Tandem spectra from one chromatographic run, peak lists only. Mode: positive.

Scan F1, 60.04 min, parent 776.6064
758.6945 35
733.6909 289
732.6992 43
653.6866 27
652.7160 77
651.7026 41
635.7443 30
392.3777 188
385.3498 57
186.0482 67
185.0533 234
184.0666 999

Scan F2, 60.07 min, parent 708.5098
663.4533 204
607.3912 722
551.3290 999
495.2658 544
439.2025 37
279.2680 20
251.1386 35
186.0781 27
185.0769 97
184.0735 489
146.9819 83

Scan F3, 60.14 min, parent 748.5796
624.6619 29
607.6477 999
606.6957 218
605.6394 99
183.9726 534

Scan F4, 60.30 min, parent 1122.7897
1104.9417 999
1062.8889 22
960.7639 132
942.9135 240
798.9919 30
780.8135 111
666.9698 20
636.7429 85
618.7545 788
617.6983 21
600.7903 54
264.3311 25

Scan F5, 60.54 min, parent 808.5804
750.3762 33
749.6743 999
748.7986 370
625.6891 228
624.8248 25
184.0127 123

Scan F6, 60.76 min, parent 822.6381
804.8798 26
763.5917 999
762.6894 20
681.6599 648
639.6932 234
186.0451 21
184.9941 59
183.9708 973

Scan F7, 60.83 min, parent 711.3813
694.1746 609
692.6680 100
666.6649 63
665.4798 83
653.6999 29
651.3658 26
613.7715 21
612.6248 25
609.5529 24
587.6292 165
586.6844 309
585.7010 37
580.8140 22
566.7964 20
565.6727 123
564.6621 416
563.7572 67
340.0887 269
337.3379 999
319.3137 249
311.3010 24
151.0775 21

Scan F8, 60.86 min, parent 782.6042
723.4896 290
722.5461 21
599.5003 399
598.5524 21
577.5189 159
394.2988 95
393.2961 174
392.2924 122
391.3118 706
390.3088 999
389.3057 533
296.3228 21
295.3187 43
294.3157 35
184.0735 746
146.9819 293
121.1011 30
95.0854 34
93.0697 23

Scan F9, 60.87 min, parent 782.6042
764.7687 217
763.7518 101
739.7159 21
723.6522 898
722.7673 156
641.7283 92
599.6642 192
394.3679 423
393.3743 999
392.4004 771
391.4306 254
390.4151 443
389.3988 255
295.3620 28
184.0471 77

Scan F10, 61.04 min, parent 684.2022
489.0559 32
475.0042 91
429.0888 474
418.9959 75
415.0368 34
400.9851 169
359.0288 999
355.0705 748
341.0180 981
299.0621 168
295.1032 39
285.0099 227
281.0515 181
266.9993 72
239.0952 180
225.0433 345
223.0639 75
221.0846 472
207.0326 64
167.0556 61
149.0450 324
147.0658 54

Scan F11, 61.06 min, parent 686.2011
431.0878 547
430.0901 217
429.0889 281
402.9837 225
361.0267 946
360.0294 585
359.0290 999
357.0684 761
356.0710 425
355.0704 683
343.0159 959
342.0188 575
341.0181 996
299.0621 204
285.0099 316
281.0516 227
239.0953 283
225.0435 512
223.0797 238
222.0853 196
221.0846 705
149.0450 680

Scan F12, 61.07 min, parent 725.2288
708.8004 52
707.8919 185
706.9062 171
681.6799 137
669.7532 172
666.6870 680
665.7944 87
627.6324 273
626.6907 49
601.7064 999
600.6633 660
579.7834 163
459.4268 47
451.7090 47
365.2824 141
364.4050 360
362.4458 64
361.3895 115
351.4235 48
349.3951 48
186.1226 54
184.1178 74

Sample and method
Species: Homo sapiens
MS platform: LTQ Orbitrap Velos
Method: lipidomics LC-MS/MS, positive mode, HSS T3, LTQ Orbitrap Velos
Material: primary lung fibroblasts
Treatment: icMERS-CoV infection
Time: 0 h
Data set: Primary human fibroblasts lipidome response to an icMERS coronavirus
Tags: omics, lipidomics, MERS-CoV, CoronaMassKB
